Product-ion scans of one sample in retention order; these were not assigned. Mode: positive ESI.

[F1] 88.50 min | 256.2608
126.0725 (5), 138.0641 (6), 141.1057 (6), 170.1169 (12), 172.2249 (7), 182.0919 (5), 196.1282 (26), 197.0717 (8), 198.1375 (23), 200.1198 (7), 210.0855 (6), 213.0334 (6), 214.0829 (11), 220.1392 (12), 227.2617 (8), 228.1927 (9), 238.1704 (100), 239.1606 (79)

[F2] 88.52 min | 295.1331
95.0842 (40), 109.0998 (50), 116.9671 (35), 123.0790 (39), 123.1155 (16), 137.0945 (20), 137.1057 (22), 137.9985 (56), 149.1309 (22), 159.1151 (18), 161.9983 (35), 179.0242 (70), 180.9151 (20), 193.0287 (21), 205.9594 (18), 207.0964 (56), 207.9683 (30), 208.9790 (22), 222.9716 (45), 224.9746 (44), 225.0393 (100), 235.1402 (18), 237.0169 (21), 237.0553 (19), 251.9858 (30), 277.1307 (25), 277.2019 (51), 277.2369 (19)

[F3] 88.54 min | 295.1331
137.1696 (6), 177.1205 (5), 179.0195 (7), 183.2237 (4), 193.2478 (5), 207.1503 (21), 231.0892 (4), 235.1446 (27), 237.0902 (19), 245.2503 (5), 249.0979 (10), 253.1318 (18), 259.1976 (7), 260.2562 (5), 267.3027 (7), 277.1788 (100), 278.2251 (12)

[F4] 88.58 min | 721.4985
184.0687 (100), 185.1476 (7), 397.2167 (6), 483.3920 (5), 505.3542 (5), 533.3557 (7), 573.3372 (5), 580.3950 (7), 586.4297 (5), 594.3696 (5), 595.4481 (5), 605.3850 (4), 619.3776 (5), 660.2438 (7), 661.3394 (26), 663.1758 (21), 675.4833 (5), 679.4581 (4), 693.5380 (7), 702.6151 (8), 703.4880 (58), 704.5768 (24)

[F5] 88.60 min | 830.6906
183.9788 (100), 573.6868 (5), 770.5015 (6), 771.4755 (4), 812.6473 (14), 813.6063 (5)

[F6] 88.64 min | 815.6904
184.0726 (83), 350.2728 (11), 489.1689 (12), 531.6746 (25), 544.4623 (11), 545.4288 (15), 549.5347 (9), 556.2772 (9), 559.4146 (34), 565.4510 (12), 573.5607 (34), 591.4083 (16), 615.5413 (29), 630.7183 (12), 661.5840 (9), 727.4016 (9), 731.8972 (9), 739.3771 (13), 753.9104 (41), 755.5814 (53), 756.5905 (35), 757.6134 (23), 758.6268 (11), 774.9615 (9), 784.9581 (13), 797.7460 (100), 798.6910 (37), 799.5569 (30)

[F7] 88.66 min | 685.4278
222.1536 (4), 340.9973 (9), 342.0377 (9), 355.1631 (22), 356.1522 (10), 412.4615 (4), 423.3409 (5), 429.0129 (59), 430.0986 (100), 441.2238 (5), 446.0685 (5), 457.2637 (4), 485.2112 (4), 499.4186 (4), 535.0697 (5), 553.3223 (4), 600.2390 (10), 625.2413 (23), 627.1005 (21), 640.3880 (5), 641.3668 (4), 643.4532 (4), 649.2318 (10), 655.3228 (4), 666.8159 (21), 667.5893 (36), 668.4296 (22), 676.0763 (6)

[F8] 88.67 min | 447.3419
149.0213 (100), 266.0027 (5)

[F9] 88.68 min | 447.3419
99.0826 (9), 141.0515 (66), 148.9772 (10), 289.1145 (100), 307.2237 (36), 387.1753 (8), 389.0878 (8), 428.9361 (10), 430.2858 (7), 431.1481 (5)

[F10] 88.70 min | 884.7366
183.9835 (100), 701.7678 (6), 824.5372 (10), 825.8871 (4), 866.6967 (7), 867.6042 (12)

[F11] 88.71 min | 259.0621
90.0539 (1), 114.9123 (6), 116.9666 (3), 117.0287 (1), 121.0269 (1), 156.9584 (5), 172.9534 (1), 174.8499 (1), 175.1096 (1), 195.0263 (1), 217.0151 (12), 241.1523 (1), 259.0619 (100)

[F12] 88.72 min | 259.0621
120.9346 (8), 127.1298 (7), 142.0682 (6), 143.0368 (7), 153.1359 (7), 157.0900 (18), 159.1394 (5), 160.9995 (12), 167.1721 (6), 177.1487 (7), 182.1837 (10), 196.1131 (6), 198.2059 (6), 199.0969 (25), 200.1634 (10), 201.0974 (13), 203.1472 (36), 213.1739 (17), 215.0613 (5), 216.1192 (13), 217.1635 (62), 227.1479 (10), 230.2716 (6), 231.0782 (57), 241.2461 (100), 242.1440 (44), 249.7255 (11), 251.1207 (10)

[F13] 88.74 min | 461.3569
95.0844 (10), 97.1003 (6), 109.0999 (6), 123.1152 (5), 137.9985 (14), 138.9826 (6), 149.0214 (34), 161.9978 (6), 179.0246 (9), 222.9733 (100), 223.9743 (35), 224.9759 (28), 255.1170 (5), 403.2254 (5), 459.1816 (6)

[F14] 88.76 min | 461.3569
141.0938 (11), 155.1366 (15), 235.1758 (10), 255.0287 (17), 269.1621 (11), 289.0500 (24), 301.1422 (6), 303.1699 (44), 307.1440 (12), 308.9572 (9), 326.9444 (7), 329.2743 (10), 361.2322 (9), 375.9089 (24), 399.1468 (7), 401.2456 (46), 402.2413 (8), 403.1954 (68), 416.7806 (9), 419.2618 (15), 420.2709 (7), 421.2131 (6), 425.1661 (20), 429.3452 (17), 443.3593 (100), 444.3615 (38), 452.3788 (23), 459.2394 (6)

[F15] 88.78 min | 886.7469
184.0267 (100), 185.0948 (10), 339.1727 (5), 506.4908 (7), 602.4118 (10), 614.8336 (5), 630.3905 (13), 643.8712 (6), 657.3157 (9), 676.4472 (5), 696.7936 (4), 712.6512 (5), 716.5308 (8), 728.8976 (6), 801.6838 (8), 807.4653 (6), 808.2706 (6), 813.0646 (4), 826.8944 (9), 828.1224 (22), 829.4950 (10), 858.4570 (5), 867.8055 (11), 868.8163 (51), 869.6377 (13), 870.2684 (7), 871.0297 (5), 884.6829 (6)

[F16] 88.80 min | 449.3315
94.9759 (18), 109.0997 (16), 127.8554 (14), 137.9985 (35), 149.0214 (30), 150.0249 (18), 168.0013 (15), 179.0242 (66), 191.8674 (17), 206.9630 (19), 224.9757 (91), 264.9812 (32), 266.0035 (23), 266.9821 (100), 294.0615 (18), 304.9413 (49), 351.8421 (16), 401.0486 (19), 422.1413 (17)

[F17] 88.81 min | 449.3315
142.0982 (8), 178.9804 (7), 253.2157 (9), 267.1371 (9), 290.3229 (16), 291.2320 (20), 339.2607 (6), 347.2709 (9), 350.2888 (6), 352.1097 (7), 357.2022 (5), 359.2715 (12), 361.3889 (10), 375.1737 (7), 377.3563 (9), 389.1723 (80), 390.3133 (11), 391.1937 (59), 392.2353 (5), 403.3998 (20), 405.3651 (20), 406.0478 (13), 413.4407 (16), 414.1368 (9), 431.3008 (100), 432.2803 (35), 433.3359 (13), 440.7408 (29)

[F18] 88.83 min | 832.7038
184.1095 (100), 355.1903 (8), 576.3340 (7), 594.7583 (6), 705.7445 (5), 706.6915 (5), 745.5782 (12), 773.8141 (8), 775.2594 (6), 814.6538 (9), 815.8157 (12)

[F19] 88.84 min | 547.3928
133.0841 (8), 193.0103 (16), 207.9639 (5), 263.0150 (14), 292.2301 (4), 305.1343 (100)

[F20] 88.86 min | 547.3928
305.0858 (100), 323.0513 (22), 417.2403 (7), 435.1684 (61), 487.1861 (13), 489.2534 (12), 529.5916 (25), 530.3683 (36), 538.6173 (4)

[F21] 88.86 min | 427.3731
101.0585 (52), 111.0426 (100), 129.0530 (62), 147.0625 (4), 185.1141 (6), 234.1082 (7), 269.2057 (7), 300.9482 (5), 312.9181 (9)

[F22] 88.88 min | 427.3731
111.0188 (6), 129.0033 (12), 185.0319 (4), 269.1376 (100), 287.1917 (26), 315.2482 (7), 366.9897 (9), 409.3154 (13), 410.2951 (8)

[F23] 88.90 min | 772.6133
183.9632 (100), 401.8226 (4), 504.5861 (4), 508.4568 (9), 639.9188 (5), 712.4596 (16), 713.7189 (10), 715.2988 (10), 729.5619 (20), 736.3911 (6), 754.5144 (22), 755.7136 (17)

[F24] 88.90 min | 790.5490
128.1056 (14), 133.0844 (9), 146.9790 (4), 184.0708 (100), 185.0748 (12), 207.9624 (6), 607.4965 (5), 649.5084 (5)

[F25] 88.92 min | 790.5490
183.9714 (25), 265.1978 (8), 407.4235 (6), 411.2616 (7), 477.4493 (9), 483.4154 (8), 505.6764 (7), 534.5464 (15), 536.4196 (13), 546.4463 (11), 591.5571 (44), 593.8495 (12), 602.7239 (9), 605.5515 (19), 616.6053 (10), 649.4041 (16), 663.6091 (28), 687.8687 (6), 730.7871 (26), 731.6421 (100), 735.8350 (6), 745.1505 (7), 746.3844 (13), 747.5760 (10), 764.7922 (9), 772.7871 (36), 773.7466 (56), 781.7732 (15)

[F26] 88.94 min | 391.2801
113.1044 (25), 148.9789 (80), 167.0667 (17), 261.0719 (19), 279.1129 (100), 331.1781 (5), 373.2181 (8)

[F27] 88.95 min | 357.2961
115.0375 (100), 116.9667 (5), 121.9176 (5), 204.9698 (5), 207.9553 (8), 207.9746 (7), 209.0740 (6), 217.1064 (5), 224.9770 (12), 256.9451 (7), 266.9975 (18), 268.9913 (15), 273.9717 (13), 283.1108 (7), 285.0067 (21), 286.0044 (13), 287.0029 (83), 296.9154 (11), 314.9214 (19), 315.0070 (14), 315.1694 (8), 332.9312 (14), 339.2646 (8), 357.2910 (22)

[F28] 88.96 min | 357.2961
114.9610 (28), 132.9307 (18), 192.1942 (5), 209.0779 (5), 227.1689 (26), 245.1848 (100), 247.1422 (4), 265.3133 (4), 267.1611 (5), 268.9992 (25), 275.0804 (6), 283.2077 (7), 296.9564 (29), 298.0013 (12), 299.0961 (13), 301.0820 (5), 311.2317 (12), 313.2006 (16), 315.1848 (12), 321.2643 (11), 329.3681 (4), 339.1759 (80), 340.3056 (32)

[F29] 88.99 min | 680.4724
213.0643 (8), 253.1748 (6), 298.1628 (7), 311.3717 (8), 349.7269 (6), 483.4262 (8), 532.6515 (7), 540.2451 (7), 551.4553 (6), 568.7428 (9), 584.4642 (10), 592.3912 (12), 595.2581 (19), 598.3475 (8), 617.2694 (11), 618.6110 (6), 620.3087 (48), 622.0669 (36), 623.4828 (8), 624.5385 (39), 634.0961 (6), 635.6055 (12), 636.4921 (9), 640.0897 (7), 648.5055 (7), 662.5469 (98), 663.6116 (100), 671.1940 (6)

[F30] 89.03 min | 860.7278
184.1006 (100), 185.0831 (12), 186.0583 (7), 502.5041 (8), 506.5304 (5), 562.7553 (5), 569.6597 (6), 575.5247 (9), 578.3817 (10), 595.6343 (8), 601.4467 (9), 618.6273 (5), 675.6393 (8), 693.7280 (5), 709.4548 (6), 716.5138 (6), 719.6609 (5), 725.8558 (6), 773.6309 (15), 775.9720 (7), 798.8774 (9), 800.8058 (8), 801.8047 (13), 829.0818 (7), 832.5249 (7), 842.6545 (9), 843.7004 (30), 852.2572 (7)

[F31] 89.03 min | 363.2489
95.0843 (9), 112.0318 (5), 116.9670 (7), 133.0854 (9), 135.1139 (5), 139.9955 (7), 149.0213 (59), 163.9944 (5), 205.9623 (6), 212.9086 (5), 220.9445 (76), 222.9733 (27), 223.9760 (10), 224.9763 (19), 242.9414 (100), 249.9707 (8), 251.0432 (24), 262.9908 (63), 264.9970 (14), 265.9995 (6), 266.9986 (52), 275.1565 (5), 275.1992 (5), 302.9742 (12), 303.1335 (8), 305.0374 (58), 307.1064 (12), 345.2156 (11)

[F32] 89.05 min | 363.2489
148.9791 (23), 195.1187 (5), 247.0683 (100), 265.1568 (21), 277.9856 (5), 303.0708 (48), 304.0972 (6), 305.1061 (18), 306.9582 (6), 327.1744 (7), 345.2292 (51), 346.2316 (12)

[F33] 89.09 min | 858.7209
184.0354 (100), 840.9915 (5)

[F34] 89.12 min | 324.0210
249.1875 (4), 263.9355 (100), 264.9429 (58), 305.3021 (12), 306.1379 (16), 307.2528 (10)

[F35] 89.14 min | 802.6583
184.1026 (100), 546.6481 (7), 574.8199 (6), 628.4670 (5), 729.0656 (5), 742.6028 (14), 743.9591 (6), 759.7489 (6), 784.6084 (18)

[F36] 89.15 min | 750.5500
184.0709 (100), 185.0746 (17), 186.0748 (6), 387.2845 (6), 398.9903 (12), 399.9906 (11), 400.9918 (27)

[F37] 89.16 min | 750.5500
184.0490 (45), 184.9932 (13), 186.0450 (13), 364.2383 (55), 390.2859 (50), 392.3777 (41), 420.3041 (10), 523.3602 (12), 546.5024 (11), 576.6475 (11), 616.4301 (12), 627.5791 (10), 663.4207 (15), 664.8408 (14), 677.4236 (13), 687.4510 (14), 690.2516 (88), 691.4296 (37), 692.1215 (63), 692.9872 (15), 703.5636 (17), 707.5261 (44), 708.5598 (10), 714.4308 (22), 721.5869 (11), 731.7728 (17), 732.6224 (100), 733.5057 (34)

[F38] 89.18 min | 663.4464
439.1977 (14), 495.2597 (100), 551.3209 (70), 607.3829 (18)

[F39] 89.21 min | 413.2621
188.9867 (2), 269.2457 (2), 301.0937 (42), 353.1363 (4), 371.0819 (2), 394.3286 (3), 395.2656 (7), 396.1599 (2), 413.2616 (100)

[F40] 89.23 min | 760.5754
184.0316 (100), 504.2231 (6), 505.2852 (4), 547.3121 (8), 742.6195 (9), 743.5682 (9)

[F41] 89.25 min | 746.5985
184.0498 (100), 547.3459 (15), 605.6572 (27), 686.3699 (10), 703.4633 (8), 727.9808 (4), 728.8834 (6), 729.7395 (9)

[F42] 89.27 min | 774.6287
184.0079 (100), 728.6461 (6), 731.5936 (18), 756.6273 (18), 757.6265 (9)

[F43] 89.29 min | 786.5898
184.0328 (100), 504.5120 (5), 723.9043 (5), 726.1077 (9), 727.9810 (5), 750.9105 (4), 768.6616 (19), 769.7294 (6)

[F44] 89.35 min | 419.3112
90.8622 (4), 93.8882 (5), 97.0999 (5), 99.9485 (4), 109.1002 (12), 117.0685 (8), 123.1151 (10), 135.0786 (24), 149.0214 (100), 164.0614 (4), 205.9614 (7), 208.7549 (4), 275.9684 (11), 305.6802 (4), 318.9636 (22), 359.1827 (6), 360.8352 (44)

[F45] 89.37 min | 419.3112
127.0419 (46), 149.0959 (16), 275.0754 (100), 293.1607 (32), 307.1354 (4), 359.1718 (19), 360.0866 (6), 361.1983 (14), 373.4377 (4), 378.2659 (4), 401.3823 (31), 402.2968 (12)

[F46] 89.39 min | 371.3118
101.0587 (28), 104.9910 (20), 106.0850 (7), 109.0995 (6), 111.0428 (53), 116.9666 (32), 129.0530 (48), 133.0842 (13), 147.0637 (6), 149.0426 (7), 149.1306 (5), 195.0334 (100), 205.9670 (6), 207.9737 (5), 224.9746 (4), 266.9961 (24), 268.2602 (13), 268.9482 (8), 268.9755 (5), 281.0473 (6), 285.0060 (98), 285.9023 (14), 299.0580 (8), 328.8950 (5), 329.0813 (7), 353.2480 (4), 353.2887 (4), 355.0653 (32)

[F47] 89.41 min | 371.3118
128.9758 (22), 146.9716 (15), 241.1320 (16), 259.1082 (75), 310.9563 (5), 329.0606 (6), 353.2480 (12), 354.3957 (11), 355.0317 (100)

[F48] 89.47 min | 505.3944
207.1359 (6), 317.2479 (4), 323.0967 (5), 332.3747 (5), 371.3337 (5), 379.1297 (6), 417.4637 (10), 421.3371 (6), 445.3067 (37), 446.1459 (11), 447.2425 (24), 459.2646 (15), 460.8069 (5), 461.5420 (6), 463.2357 (6), 469.4993 (13), 474.8873 (6), 478.3272 (8), 479.6518 (4), 487.4362 (100), 488.3845 (37), 489.2226 (12), 496.7793 (18), 497.4297 (4)

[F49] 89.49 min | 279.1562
95.0844 (22), 109.1002 (21), 111.0784 (10), 116.9664 (8), 121.0996 (12), 123.0788 (14), 123.1157 (16), 135.1152 (10), 137.0949 (10), 149.0216 (100), 149.1311 (10), 161.1309 (8), 182.9903 (11), 201.0437 (17), 205.9682 (17), 206.9711 (18), 207.9713 (23), 218.9055 (22), 219.0369 (50), 219.2083 (8), 222.9729 (23), 223.9747 (10), 224.9758 (9), 235.9955 (8), 237.0002 (18), 261.1348 (10), 261.1626 (19), 261.2158 (21)

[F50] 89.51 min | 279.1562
143.1590 (4), 149.1457 (31), 167.0173 (27), 173.2247 (10), 177.1852 (10), 185.1026 (5), 187.1952 (10), 189.1217 (4), 205.1431 (100), 209.1513 (9), 215.1975 (11), 219.1307 (30), 221.1149 (23), 222.1776 (4), 233.2154 (40), 237.1451 (32), 251.1977 (9), 259.0984 (9)

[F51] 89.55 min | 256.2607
129.1311 (4), 143.0536 (4), 154.1008 (5), 158.1873 (4), 180.8093 (8), 196.1719 (40), 197.1998 (8), 198.1773 (21), 198.9462 (7), 200.1786 (6), 210.1274 (29), 213.1777 (8), 221.1044 (13), 238.2184 (100), 239.2214 (58)

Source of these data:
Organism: Homo sapiens
Mass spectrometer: LTQ Orbitrap Velos
Study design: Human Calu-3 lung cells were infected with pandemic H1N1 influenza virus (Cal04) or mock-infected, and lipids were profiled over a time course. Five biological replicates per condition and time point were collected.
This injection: time: 48 h; extract: MPLEx chloroform/methanol, organic phase (lipids); material: cultured lung cells, lipid extract; method: lipidomics LC-MS/MS, positive mode, C18 column, LTQ Orbitrap Velos; treatment: mock infection; strain: Calu-3
Project: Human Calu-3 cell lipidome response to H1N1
